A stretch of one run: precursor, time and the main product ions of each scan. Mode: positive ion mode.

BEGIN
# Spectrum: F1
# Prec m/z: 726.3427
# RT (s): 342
m/e | INTENSITY
89.0600 | 105
111.0423 | 153
137.0625 | 95
155.0713 | 908
156.0733 | 145
173.0783 | 563
174.0907 | 91
199.0933 | 115
208.1003 | 210
217.1058 | 604
228.0935 | 88
251.0810 | 89
259.9637 | 88
261.1330 | 183
262.1512 | 94
277.0951 | 114
287.1531 | 92
313.1035 | 92
316.1508 | 88
322.1243 | 127
350.8972 | 96
389.1809 | 115
433.2064 | 171
534.2270 | 94
598.2883 | 112
605.2802 | 95
723.3263 | 183
726.3328 | 999
END

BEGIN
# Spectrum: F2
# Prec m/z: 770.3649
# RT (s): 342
m/e | INTENSITY
103.0752 | 167
111.0480 | 266
120.9908 | 142
155.0702 | 646
173.0784 | 360
174.0833 | 198
175.0911 | 157
189.0822 | 172
208.1093 | 183
217.1061 | 332
252.1282 | 152
261.1402 | 215
266.9941 | 172
309.0499 | 177
314.1280 | 175
342.9210 | 162
383.8709 | 165
424.1931 | 155
431.2901 | 145
433.2026 | 327
477.2292 | 264
540.3100 | 152
601.5508 | 145
643.3145 | 145
663.8995 | 160
714.3073 | 150
768.3477 | 157
770.3656 | 999
END

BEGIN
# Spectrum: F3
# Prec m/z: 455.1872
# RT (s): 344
m/e | INTENSITY
86.0611 | 128
124.0895 | 105
125.0926 | 88
155.0699 | 140
158.0848 | 87
172.0934 | 125
182.0918 | 94
189.0165 | 81
197.1186 | 79
211.0739 | 99
218.1131 | 112
238.0578 | 99
239.0904 | 999
240.0884 | 149
245.1219 | 79
261.1349 | 82
268.9776 | 105
285.9381 | 81
291.1219 | 91
305.2067 | 100
309.0533 | 85
317.8884 | 85
331.0453 | 82
343.9378 | 99
354.8484 | 93
371.0358 | 107
388.8495 | 79
455.1898 | 756
END

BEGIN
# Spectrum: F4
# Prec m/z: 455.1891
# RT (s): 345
m/e | INTENSITY
87.0414 | 61
115.0877 | 60
136.9345 | 61
145.0643 | 75
175.0148 | 77
177.0089 | 61
187.0372 | 73
214.0130 | 86
218.0045 | 70
220.0996 | 62
221.1036 | 69
237.0037 | 62
239.0896 | 999
239.1572 | 73
240.0911 | 148
253.9435 | 74
259.9860 | 75
269.9436 | 61
281.1407 | 65
288.1005 | 69
314.1526 | 66
327.8084 | 69
337.9503 | 61
342.9863 | 82
362.9841 | 61
439.2122 | 66
453.1878 | 125
455.1855 | 436
END

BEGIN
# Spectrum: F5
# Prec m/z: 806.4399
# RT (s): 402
m/e | INTENSITY
103.0765 | 999
104.0994 | 216
113.0576 | 225
147.0474 | 504
163.0215 | 209
173.0974 | 298
177.1132 | 273
187.0671 | 314
189.0985 | 197
191.1257 | 377
267.0091 | 276
268.9808 | 244
269.9893 | 193
282.9838 | 200
285.0104 | 847
286.0056 | 200
287.0001 | 295
311.0324 | 219
312.0282 | 327
367.9936 | 216
407.2244 | 292
471.8123 | 209
539.2889 | 301
644.0140 | 285
715.2618 | 241
730.8313 | 197
801.3338 | 476
803.3113 | 197
END

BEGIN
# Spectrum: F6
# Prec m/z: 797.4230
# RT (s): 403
m/e | INTENSITY
103.0751 | 999
104.0795 | 142
117.0897 | 145
133.0836 | 209
147.1028 | 420
148.1045 | 160
155.0692 | 176
173.1052 | 140
191.0744 | 202
223.0323 | 140
241.0919 | 140
267.0016 | 236
269.9897 | 171
282.9976 | 182
285.0112 | 759
286.0106 | 291
287.0115 | 280
311.0259 | 503
315.0341 | 138
319.1910 | 160
363.1980 | 245
432.9265 | 138
465.2597 | 136
511.2321 | 138
521.3012 | 165
540.2979 | 151
585.2731 | 147
714.3017 | 167
END

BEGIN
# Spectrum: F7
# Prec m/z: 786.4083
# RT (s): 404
m/e | INTENSITY
89.0656 | 85
103.0764 | 503
133.0866 | 98
145.0695 | 115
147.0479 | 220
147.1022 | 235
172.0981 | 96
177.0936 | 84
177.1133 | 83
185.0350 | 81
186.1148 | 105
229.1125 | 82
235.0928 | 85
266.9990 | 112
285.0086 | 324
286.0116 | 97
288.0128 | 91
312.0219 | 107
327.0530 | 82
330.1019 | 89
363.1944 | 90
561.2827 | 80
581.7626 | 90
748.3495 | 97
764.9033 | 83
771.0355 | 82
784.0469 | 86
786.4050 | 999
END

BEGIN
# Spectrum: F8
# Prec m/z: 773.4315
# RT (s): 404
m/e | INTENSITY
103.0764 | 465
104.0710 | 160
117.0897 | 150
141.9989 | 152
147.0478 | 232
147.1021 | 368
172.0292 | 215
172.0984 | 188
189.0916 | 171
219.0802 | 173
267.0007 | 465
268.9761 | 505
285.0093 | 999
286.0112 | 283
287.0069 | 264
304.0150 | 148
309.0568 | 325
310.8454 | 163
311.0246 | 357
312.0204 | 199
319.1783 | 207
402.2656 | 184
407.2296 | 298
451.2481 | 154
539.2992 | 266
622.0268 | 232
759.2910 | 167
771.4017 | 158
END

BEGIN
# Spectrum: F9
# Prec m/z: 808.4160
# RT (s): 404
m/e | INTENSITY
103.0766 | 470
125.0726 | 103
147.0491 | 175
150.8342 | 103
156.9555 | 112
172.0996 | 119
173.0974 | 130
186.9992 | 101
189.0985 | 101
191.1271 | 107
194.0351 | 117
220.9174 | 119
256.9049 | 114
283.1980 | 146
285.0082 | 269
313.0194 | 175
313.1949 | 108
323.9968 | 107
362.0908 | 110
363.1973 | 117
407.2188 | 238
408.2491 | 107
444.2517 | 105
495.2790 | 108
553.8699 | 112
581.1873 | 137
806.4222 | 132
808.4148 | 999
END

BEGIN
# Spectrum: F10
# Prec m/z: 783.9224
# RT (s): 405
m/e | INTENSITY
87.0447 | 293
103.0763 | 696
133.0836 | 360
145.0668 | 276
147.0468 | 596
147.1001 | 373
177.1147 | 511
227.0797 | 219
235.1007 | 212
266.9991 | 488
268.9793 | 340
275.1419 | 235
282.9955 | 249
285.0098 | 999
286.0126 | 205
288.1343 | 266
307.0329 | 212
309.0090 | 360
311.0259 | 464
363.2017 | 222
407.2175 | 282
408.2250 | 239
431.0836 | 259
443.0624 | 259
451.2428 | 299
539.3026 | 276
564.3391 | 279
768.2942 | 209
END

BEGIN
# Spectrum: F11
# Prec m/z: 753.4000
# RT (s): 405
m/e | INTENSITY
89.0562 | 248
103.0757 | 999
104.0812 | 176
129.0550 | 195
133.0839 | 241
147.0503 | 252
147.1010 | 447
151.0149 | 165
172.0277 | 169
191.1288 | 210
191.1574 | 182
267.0018 | 470
268.9825 | 188
282.9936 | 229
285.0089 | 582
286.0161 | 288
299.0301 | 216
309.0415 | 199
311.0263 | 512
312.0250 | 220
313.0276 | 184
319.1747 | 385
325.0427 | 307
328.8352 | 176
363.1953 | 332
407.2266 | 370
644.0095 | 326
671.2469 | 169
END

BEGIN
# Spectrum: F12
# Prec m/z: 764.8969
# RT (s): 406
m/e | INTENSITY
103.0757 | 165
117.0922 | 62
147.1015 | 132
186.0380 | 58
194.0407 | 58
270.9769 | 59
282.9930 | 95
285.0064 | 156
286.0097 | 68
287.0048 | 58
290.0138 | 51
304.0235 | 67
309.0499 | 57
311.0238 | 128
313.0234 | 65
319.1801 | 98
363.1946 | 67
408.2272 | 54
451.2499 | 64
495.2770 | 107
499.1137 | 53
716.2607 | 61
727.6157 | 55
761.8848 | 73
762.3781 | 91
763.1833 | 58
763.2794 | 62
764.8861 | 999
END

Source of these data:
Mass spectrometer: maXis
Method: C18 reversed phase, positive mode, LC-MS/MS, maXis Impact
Run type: blank
Dataset: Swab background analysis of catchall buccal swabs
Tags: Swab background
